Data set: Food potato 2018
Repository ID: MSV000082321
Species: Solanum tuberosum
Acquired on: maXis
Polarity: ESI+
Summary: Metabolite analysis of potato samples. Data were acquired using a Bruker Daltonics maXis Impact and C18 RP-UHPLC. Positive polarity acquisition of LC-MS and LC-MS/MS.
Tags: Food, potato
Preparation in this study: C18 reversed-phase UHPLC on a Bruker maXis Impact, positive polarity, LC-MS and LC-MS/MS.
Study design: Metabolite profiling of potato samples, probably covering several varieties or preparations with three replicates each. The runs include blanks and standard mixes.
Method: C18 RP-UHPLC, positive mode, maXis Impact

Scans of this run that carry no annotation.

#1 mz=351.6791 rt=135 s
- over 40%: 163.036
- 10 to 40%: 110.070 135.043 136.074 145.026 156.075
- up to 10%: 117.032 129.063 177.052 207.112

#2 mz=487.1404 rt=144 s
- over 40%: 193.047 485.158
- up to 10%: 110.069 194.051 353.119

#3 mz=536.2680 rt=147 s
- over 40%: 177.052
- 10 to 40%: 145.025 178.055
- up to 10%: 127.084 155.079 157.057 175.068 203.062 321.093 339.104 354.211 357.194 371.239 529.300

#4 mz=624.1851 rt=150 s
- over 40%: 177.052 622.021
- up to 10%: 124.037 145.026 178.055 477.984 539.999 558.010

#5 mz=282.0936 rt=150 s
- over 40%: 120.078 144.078
- 10 to 40%: 84.080 103.052 131.046 139.083 143.070 145.025 145.082 177.051 221.078
- up to 10%: 121.082 129.101 155.059 166.092 167.081 171.090 182.057 184.106 221.128 238.152 249.117

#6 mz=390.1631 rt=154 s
- over 40%: 123.042 179.013 222.109
- 10 to 40%: 84.043 130.047 165.051 223.114 278.081 293.182 310.208 366.180
- up to 10%: 124.045 155.114 180.017 195.008 203.013 221.023 236.125 252.065 254.083 336.189 349.154

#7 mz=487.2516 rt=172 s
- over 40%: 156.074 173.125
- 10 to 40%: 110.069 128.104 136.073 200.100 201.119 269.157 292.125
- up to 10%: 101.069 129.100 143.079 174.128 207.109 235.103 243.140 271.136 335.166 340.194 363.161 406.202 434.196

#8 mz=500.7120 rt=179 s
- over 40%: 123.041 222.108 293.181
- 10 to 40%: 130.047 165.051 169.093 179.013 223.112 463.196
- up to 10%: 84.043 124.045 129.135 136.073 195.007 221.023 254.080 278.079 282.175 294.183 349.152 376.167 463.698

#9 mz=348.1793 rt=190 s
- over 40%: 123.041 222.108
- 10 to 40%: 165.051 293.180
- up to 10%: 112.109 124.045 129.135 137.056 223.111 294.183

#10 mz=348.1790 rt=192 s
- over 40%: 123.041 222.107
- 10 to 40%: 165.050 293.179
- up to 10%: 112.109 124.044 129.135 137.056 223.110 294.183

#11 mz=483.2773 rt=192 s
- over 40%: 129.099 169.129 197.123 226.150 328.216
- 10 to 40%: 126.052 170.132 171.071 173.124 189.082 296.118 329.220
- up to 10%: 70.064 136.072 144.063 199.068 227.152 231.164 254.145 353.211 422.266 456.309

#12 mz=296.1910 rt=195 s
- over 40%: 120.078 129.099
- 10 to 40%: 84.079 103.051
- up to 10%: 86.096 121.080 130.101 200.136 270.174

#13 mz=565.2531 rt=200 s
- over 40%: 123.041 222.107 293.179
- 10 to 40%: 136.073 165.050 223.110 531.305
- up to 10%: 120.077 129.098 130.047 147.072 155.076 163.036 173.124 199.066 246.120 274.110 294.138 294.183 325.100 532.309 540.242

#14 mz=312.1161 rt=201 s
- over 40%: 145.025 177.050
- 10 to 40%: 117.031 149.056
- up to 10%: 146.028 178.054

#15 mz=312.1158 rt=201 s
- over 40%: 145.024 177.050
- 10 to 40%: 117.030 149.055
- up to 10%: 134.032 146.028 178.053

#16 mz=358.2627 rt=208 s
- over 40%: 86.095 199.176
- 10 to 40%: 120.076 143.089 159.061 202.103 216.117 245.182
- up to 10%: 69.070 84.080 87.098 102.091 115.036 123.113 129.098 145.046 200.178 203.110 217.118 227.172 324.206

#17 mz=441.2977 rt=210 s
- over 40%: 185.160 213.155
- 10 to 40%: 86.095 116.067 186.163 229.149
- up to 10%: 214.158 230.153

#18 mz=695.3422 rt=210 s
- over 40%: 222.107 693.335 695.346
- 10 to 40%: 223.111 293.179 493.257 693.836
- up to 10%: 123.040 129.098 165.051 185.160 294.181 457.223 457.723 458.223 492.250 493.760 531.306 570.309 603.312 612.321 692.326

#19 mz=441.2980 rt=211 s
- over 40%: 116.067 185.160 213.155
- 10 to 40%: 86.094 186.163 229.149
- up to 10%: 72.079 214.158 230.153

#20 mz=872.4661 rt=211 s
- over 40%: 872.465
- 10 to 40%: 129.099 147.072 185.160 570.312 868.485 869.491
- up to 10%: 228.129 246.140 326.164 358.165 456.270 502.288 736.385 749.899 750.403 766.393 766.893 799.433 799.934 863.955 870.494

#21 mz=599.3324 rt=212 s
- over 40%: 173.124 187.103
- 10 to 40%: 86.095 129.099 287.092
- up to 10%: 70.064 84.078 136.073 174.127 188.106 201.119 230.072 316.144 372.181 384.289 400.173 412.282 469.196 487.205 572.292 583.347 585.287

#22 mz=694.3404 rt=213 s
- over 40%: 222.107 293.179 694.341
- 10 to 40%: 129.099 223.110 531.307 691.377 692.326 692.831
- up to 10%: 120.077 136.073 163.034 171.107 199.103 294.184 457.721 492.251 493.259 612.325 691.331 691.878 692.378

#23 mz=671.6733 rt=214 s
- over 40%: 203.061 472.278
- 10 to 40%: 129.098 136.073 157.056 169.127 173.125 175.067 197.124 274.097 425.228 473.278
- up to 10%: 70.064 86.094 120.076 177.051 185.161 201.118 213.155 270.103 329.142 375.146

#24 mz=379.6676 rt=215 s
- over 40%: 110.069
- 10 to 40%: 84.043 104.050 120.078 129.099 146.060 176.113 231.120 247.125 275.117
- up to 10%: 86.093 102.052 111.071 155.090 156.073 178.132 202.104 221.135 223.152 227.100 257.107 258.091

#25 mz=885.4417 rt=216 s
- over 40%: 885.442
- 10 to 40%: 300.113 371.147 454.184 472.193 484.230 585.274 762.384 828.900 882.465 883.469
- up to 10%: 129.099 183.145 186.119 211.139 413.196 561.276 567.267 662.319 762.885 818.925 829.402

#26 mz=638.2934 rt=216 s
- over 40%: 396.221
- 10 to 40%: 129.099 222.107 293.179 300.112 396.722 456.239 457.236 474.249 638.293
- up to 10%: 86.094 136.072 169.130 197.124 371.147 387.708 397.224 425.231 454.184 472.193 475.252 538.287

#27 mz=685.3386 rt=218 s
- over 40%: 129.098 136.072 278.107
- 10 to 40%: 86.095 110.068 120.077 147.072 201.120 250.114 263.136 279.111 391.188
- up to 10%: 84.078 173.124 183.144 185.161 200.095 200.137 215.101 261.081 295.161 346.169

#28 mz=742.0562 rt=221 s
- over 40%: 472.280
- 10 to 40%: 300.114 473.284 704.363 742.056
- up to 10%: 86.094 129.099 157.094 169.130 183.146 185.089 197.124 211.140 254.155 274.099 371.150 425.235 454.187 472.197 585.280 704.029 704.696

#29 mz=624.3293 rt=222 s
- over 40%: 622.019
- 10 to 40%: 120.078 166.083 253.114 539.998
- up to 10%: 86.095 129.100 185.162 187.104 207.109 213.156 254.117 326.166 358.166 448.241 448.740 456.274 477.981 558.006 570.315 571.317

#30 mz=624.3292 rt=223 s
- over 40%: 622.019
- 10 to 40%: 539.997
- up to 10%: 120.078 129.100 166.083 185.161 253.114 326.166 477.980 558.006 570.315

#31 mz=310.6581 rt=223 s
- over 40%: 110.069 120.078
- 10 to 40%: 212.114 268.102 285.130
- up to 10%: 86.094 103.052 111.070 121.080 122.069 131.047 166.057 166.082 178.130 223.153 251.142 257.134

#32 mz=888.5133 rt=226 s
- over 40%: 870.503 871.506 886.498 888.513
- 10 to 40%: 116.104 126.124 129.051 380.323 398.334 399.337 416.342 872.510 884.481 885.485
- up to 10%: 85.026 109.098 147.062 253.191 381.326 417.348 724.449 852.487

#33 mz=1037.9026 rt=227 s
- over 40%: 221.099 249.093 435.155 1037.901
- 10 to 40%: 110.068 120.078 130.062 159.088 175.104 222.100 250.097 320.129 436.158
- up to 10%: 176.078 233.124 292.134 321.133 435.208 994.121 1019.138 1033.646 1033.894

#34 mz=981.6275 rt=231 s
- over 40%: 110.069 120.077 130.062 159.089 181.105 209.098 324.125 981.630
- 10 to 40%: 86.095 129.100 136.074 160.091 175.104 210.104 233.124 261.118 306.113 318.137 325.129 421.171 534.261 962.367

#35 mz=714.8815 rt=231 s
- over 40%: 552.819 553.322
- 10 to 40%: 129.099 300.115 553.823
- up to 10%: 70.064 86.095 169.130 183.145 197.125 203.062 229.115 274.098 371.150 378.705 387.215 425.233 454.184 472.195 554.325 585.276 714.881

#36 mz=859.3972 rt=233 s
- over 40%: 677.342 678.346 695.352 857.415 859.398
- 10 to 40%: 86.096 120.078 129.098 159.088 222.108 293.182 426.194 514.284 563.207 696.352 697.359
- up to 10%: 110.068 130.060 377.144 515.293 679.336 697.296

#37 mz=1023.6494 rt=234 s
- over 40%: 221.099 249.094 320.129 435.154 1023.649
- 10 to 40%: 110.068 120.079 129.098 159.088 183.145 250.096 436.158 1019.137 1019.392
- up to 10%: 130.063 155.076 222.101 281.145 292.135 321.131 1018.892 1020.144

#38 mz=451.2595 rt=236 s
- over 40%: 414.330
- 10 to 40%: 253.191 396.323 415.333
- up to 10%: 85.027 120.075 127.033 129.053 129.098 147.062 157.098 271.201 416.337

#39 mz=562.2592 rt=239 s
- over 40%: 144.078 171.088 559.373 560.383
- 10 to 40%: 104.050 129.100 185.159 213.156 243.076 244.088 326.165 456.235
- up to 10%: 120.076 136.074 157.094 187.104 205.097 263.140 282.121 300.128 358.129 403.165

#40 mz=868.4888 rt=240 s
- over 40%: 868.490
- 10 to 40%: 866.473

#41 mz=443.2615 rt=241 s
- over 40%: 398.334
- 10 to 40%: 399.338
- up to 10%: 85.027 129.051 396.319 400.340

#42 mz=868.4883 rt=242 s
- over 40%: 868.489
- up to 10%: 866.473

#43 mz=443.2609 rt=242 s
- over 40%: 398.334
- 10 to 40%: 399.337
- up to 10%: 85.027 129.051 400.338

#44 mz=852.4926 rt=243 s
- over 40%: 852.495
- up to 10%: 850.478

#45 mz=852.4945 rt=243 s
- over 40%: 852.496
- up to 10%: 850.479

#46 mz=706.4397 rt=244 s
- over 40%: 706.439
- up to 10%: 704.422

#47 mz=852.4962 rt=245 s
- over 40%: 852.497
- up to 10%: 852.888 852.988

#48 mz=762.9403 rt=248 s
- over 40%: 86.095 169.093 173.125 187.140 252.130 270.140 514.315
- 10 to 40%: 129.099 141.099 201.119 215.135 245.181 253.132 365.212 383.223 412.286 469.195 515.320 631.848 632.350 640.853 688.387

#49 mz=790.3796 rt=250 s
- over 40%: 217.129 245.124 344.190 509.268 707.842 790.377
- 10 to 40%: 110.069 120.078 129.099 173.124 246.127 265.150 338.176 510.268 528.239 601.765 644.312 651.302 658.311 658.813 693.843 708.345

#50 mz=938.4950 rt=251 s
- over 40%: 938.495
- up to 10%: 894.505 895.509 896.511 936.480

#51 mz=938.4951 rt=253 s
- over 40%: 938.495
- up to 10%: 894.506 895.509 896.515

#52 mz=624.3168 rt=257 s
- over 40%: 622.018
- 10 to 40%: 539.997
- up to 10%: 477.981 558.008

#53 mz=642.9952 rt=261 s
- over 40%: 325.100 462.184
- 10 to 40%: 120.079 121.062 129.100 133.026 136.072 165.051 175.035 177.050 201.052 312.120 463.188
- up to 10%: 149.058 164.067 217.132 293.074 307.091 314.134 326.103 464.187 488.162

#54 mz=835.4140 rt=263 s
- over 40%: 217.130 245.124 344.191 509.268
- 10 to 40%: 120.078 166.082 173.123 183.108 201.119 246.125 265.150 282.177 345.194 510.270 629.810 630.309 703.844 753.379
- up to 10%: 218.134 266.153 529.252 573.264

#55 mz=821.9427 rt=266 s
- over 40%: 120.078 229.114 258.104 276.129 357.171 375.181 405.170 455.249 504.781 522.248 584.331 821.943
- 10 to 40%: 129.100 165.099 185.161 213.156 247.125 326.165 455.749 763.403 763.906 794.466

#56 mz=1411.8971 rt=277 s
- over 40%: 782.354 895.438 1411.893
- 10 to 40%: 116.070 263.137 326.164 358.130 425.234 538.315 683.288 764.339 765.329 783.355 878.411 896.442 1042.508 1043.506 1059.550 1060.554 1170.560 1299.591 1300.595

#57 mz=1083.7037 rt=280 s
- over 40%: 116.068
- 10 to 40%: 86.095 120.079 136.073 143.113 187.139 229.150 1083.703
- up to 10%: 70.065 113.068 117.069 131.079 159.073 169.126 171.108 215.138 230.154 237.119 1054.430 1054.703 1055.192 1079.701

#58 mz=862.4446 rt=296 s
- over 40%: 862.447
- up to 10%: 136.071

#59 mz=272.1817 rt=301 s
- over 40%: 195.134
- 10 to 40%: 109.099 135.077 137.092 139.072 149.130 151.145 167.140 191.140
- up to 10%: 107.084 111.076 123.112 125.094 133.097 139.100 151.109 152.146 153.088 177.123 193.156 196.136 255.156

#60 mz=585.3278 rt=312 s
- over 40%: 216.120
- 10 to 40%: 123.115 159.063 202.104 217.122 324.214 371.211 585.329
- up to 10%: 81.068 115.036 124.118 129.097 160.068 203.105 242.134 372.214 538.329 558.007
